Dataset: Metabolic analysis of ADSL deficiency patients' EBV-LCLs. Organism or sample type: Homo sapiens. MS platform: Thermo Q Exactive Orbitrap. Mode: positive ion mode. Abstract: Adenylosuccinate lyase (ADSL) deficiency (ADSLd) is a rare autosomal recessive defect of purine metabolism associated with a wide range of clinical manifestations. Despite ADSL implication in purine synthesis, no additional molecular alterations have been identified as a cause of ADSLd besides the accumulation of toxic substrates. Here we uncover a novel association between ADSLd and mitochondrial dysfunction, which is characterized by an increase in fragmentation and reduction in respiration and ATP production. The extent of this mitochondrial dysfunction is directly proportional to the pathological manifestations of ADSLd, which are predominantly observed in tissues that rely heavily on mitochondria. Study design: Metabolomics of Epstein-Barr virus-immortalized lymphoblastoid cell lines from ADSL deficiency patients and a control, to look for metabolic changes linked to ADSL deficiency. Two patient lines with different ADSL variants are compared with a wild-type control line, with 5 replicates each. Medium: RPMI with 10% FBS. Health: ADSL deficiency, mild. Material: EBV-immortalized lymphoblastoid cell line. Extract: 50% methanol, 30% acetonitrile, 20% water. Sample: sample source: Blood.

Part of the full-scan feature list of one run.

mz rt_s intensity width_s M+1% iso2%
244.118 546 1.5e5 87 - -
596.216 546 1.1e5 14 - -
296.150 546 8.9e4 41 - -
528.070 546 7.9e4 8 - -
216.066 547 8.2e5 49 12 -
235.080 547 7.8e5 52 12 -
212.087 547 3.9e5 57 - -
195.088 547 3.8e5 59 - -
381.074 547 3.2e5 30 - -
211.012 547 2.5e5 30 - -
193.095 547 2.3e5 86 - -
103.087 547 1.2e5 47 - -
216.123 547 1.1e5 47 - -
380.112 547 9.7e4 9 - -
188.128 547 9.6e4 96 - -
182.118 547 9.5e4 10 - -
173.081 547 8.9e4 21 - -
104.074 547 8.4e4 18 - -
86.060 549 6.6e5 108 - -
191.111 549 2.9e5 115 - -
196.080 549 2.4e5 36 - -
233.063 549 1.8e5 14 - -
432.068 549 1.3e5 56 - -
217.118 549 1.2e5 43 - -
144.066 549 1.1e5 59 - -
237.911 549 1.0e5 19 - -
413.119 549 9.5e4 9 - -
444.151 549 8.4e4 6 - -
109.101 549 7.9e4 8 - -
295.000 550 3.2e5 23 - -
229.118 550 1.5e5 91 - -
402.128 550 1.2e5 5 - -
567.012 550 1.2e5 7 - -
245.080 550 1.1e5 14 - -
105.954 550 1.1e5 45 - -
168.069 550 9.5e4 64 - -
212.178 550 8.8e4 39 - -
232.041 550 8.2e4 9 - -
395.356 550 8.0e4 9 - -
212.128 551 1.9e5 16 - -
212.010 551 1.2e5 28 - -
146.092 551 9.5e4 56 - -
212.115 551 9.1e4 13 - -
817.039 551 8.1e4 11 - -
143.049 552 8.1e5 7 - -
215.094 552 2.2e5 49 - -
423.183 552 2.2e5 34 - -
212.081 552 1.7e5 26 - -
126.037 552 1.6e5 6 - -
172.110 552 1.5e5 43 - -
310.113 552 1.3e5 16 - -
203.103 552 1.2e5 88 - -
89.071 552 1.2e5 99 - -
126.015 552 1.0e5 11 - -
150.000 552 1.0e5 12 - -
117.074 552 1.0e5 25 - -
125.983 552 9.6e4 13 - -
115.075 552 8.3e4 16 - -
129.127 552 8.1e4 6 - -
212.085 554 4.2e5 68 - -
484.106 554 3.9e5 14 - -
127.021 554 3.5e5 16 - -
570.179 554 2.5e5 18 - -
382.201 554 1.9e5 18 - -
154.086 554 1.1e5 115 - -
206.102 554 1.0e5 38 - -
251.175 554 9.7e4 20 - -
520.332 554 8.8e4 37 - -
181.097 554 8.2e4 29 - -
214.099 555 4.6e5 55 - -
129.102 555 4.1e5 123 - -
108.011 555 3.9e5 14 - -
189.030 555 3.3e5 19 - -
359.092 555 2.4e5 15 - -
376.051 555 2.3e5 11 - -
188.092 555 1.9e5 102 - -
198.124 555 1.6e5 38 - -
246.022 555 1.5e5 15 - -
213.123 555 1.5e5 105 - -
109.076 555 1.2e5 39 - -
609.120 555 1.1e5 5 - -
527.142 555 8.9e4 6 - -
315.158 556 8.5e5 34 13 -
398.033 556 5.7e5 16 - -
420.015 556 4.0e5 19 - -
523.048 556 3.9e5 13 - -
212.104 556 3.8e5 45 - -
194.118 556 3.6e5 145 - -
773.077 556 2.0e5 10 - -
648.062 556 1.6e5 9 - -
127.019 556 1.4e5 15 - -
240.170 556 1.2e5 23 - -
401.195 556 1.1e5 29 - -
421.599 556 1.1e5 9 - -
171.120 556 1.0e5 52 - -
218.110 556 1.0e5 16 - -
358.164 556 9.6e4 9 - -
405.189 556 9.2e4 20 - -
123.085 556 8.8e4 11 - -
128.107 556 7.9e4 21 - -
105.074 557 4.8e5 146 - -
212.106 557 4.4e5 73 - -
545.030 557 2.0e5 12 - -
212.063 557 1.9e5 24 - -
795.058 557 1.6e5 7 - -
235.154 557 1.1e5 120 - -
184.073 557 1.1e5 11 - -
118.091 557 8.8e4 20 - -
178.107 557 8.6e4 23 - -
464.635 557 8.5e4 11 - -
439.382 557 8.4e4 28 - -
106.086 559 5.2e5 6 - -
670.043 559 1.4e5 9 - -
145.134 559 1.3e5 23 - -
130.050 559 1.0e5 19 - -
177.055 559 9.6e4 24 - -
441.997 560 2.0e5 23 - -
215.066 560 1.9e5 11 - -
273.018 560 1.7e5 15 - -
506.088 560 1.6e5 23 - -
212.112 560 9.4e4 14 - -
360.213 560 8.9e4 13 - -
200.128 560 8.7e4 10 - -
400.029 560 8.0e4 11 - -
196.064 561 1.2e5 11 - -
430.071 561 1.1e5 101 - -
218.102 561 1.1e5 53 - -
124.076 561 9.0e4 11 - -
140.070 561 8.9e4 13 - -
169.986 564 1.0e6 30 - -
316.982 564 3.5e5 26 - -
146.081 564 2.8e5 69 - -
212.181 564 1.3e5 19 - -
463.979 564 1.1e5 23 - -
335.158 564 9.5e4 10 - -
210.113 564 8.1e4 14 - -
251.000 565 4.0e5 154 - -
212.063 565 1.5e5 18 - -
413.119 565 1.5e5 10 - -
222.170 565 1.3e5 111 - -
102.068 565 1.1e5 105 - -
162.984 565 1.0e5 16 - -
174.076 565 8.8e4 11 - -
483.408 565 8.8e4 14 - -
131.118 565 8.8e4 14 - -
232.040 565 8.5e4 9 - -
220.118 565 8.1e4 40 - -
141.113 566 9.6e5 78 - -
176.092 566 3.4e5 34 - -
209.978 566 2.9e5 15 - -
145.097 566 2.7e5 141 - -
100.112 566 2.4e5 134 - -
325.143 566 1.6e5 14 - -
212.109 566 1.6e5 45 - -
141.066 566 1.2e5 80 - -
320.243 566 1.2e5 91 - -
212.011 566 1.1e5 41 - -
184.097 566 1.1e5 13 - -
236.073 567 4.6e5 45 - -
173.092 567 3.5e5 16 - -
427.154 567 1.7e5 13 - -
298.097 567 1.3e5 9 - -
476.306 567 1.3e5 90 - -
186.113 567 1.2e5 123 - -
275.950 567 1.1e5 9 - -
339.621 569 2.9e5 14 - -
98.984 569 2.8e5 5 - -
191.103 569 2.1e5 13 - -
323.026 569 1.9e5 8 - -
205.118 569 1.7e5 23 - -
190.127 569 1.7e5 26 - -
215.103 569 1.1e5 31 - -
155.118 569 8.9e4 21 - -
191.081 569 8.8e4 11 - -
166.095 569 8.0e4 10 - -
114.055 571 1.0e6 14 - -
143.118 571 1.7e5 69 - -
447.160 571 1.3e5 11 - -
263.074 571 1.2e5 9 - -
194.102 572 7.3e5 18 - -
234.134 572 3.8e5 152 - -
216.022 572 3.5e5 11 - -
176.029 572 2.7e5 8 - -
140.011 572 2.4e5 131 - -
113.071 572 1.0e5 16 - -
329.069 572 9.6e4 6 - -
236.150 574 4.5e5 10 - -
230.096 574 4.2e5 13 - -
202.180 574 2.6e5 98 - -
122.097 574 2.3e5 115 - -
152.047 574 2.1e5 163 - -
196.073 574 1.7e5 16 - -
111.044 574 1.5e5 11 - -
131.082 575 3.8e5 14 - -
344.168 576 2.2e5 13 - -
130.123 576 1.9e5 6 - -
465.208 576 1.9e5 9 - -
256.059 577 8.4e4 11 - -
136.048 579 7.7e5 16 - -
119.090 579 7.0e5 144 - -
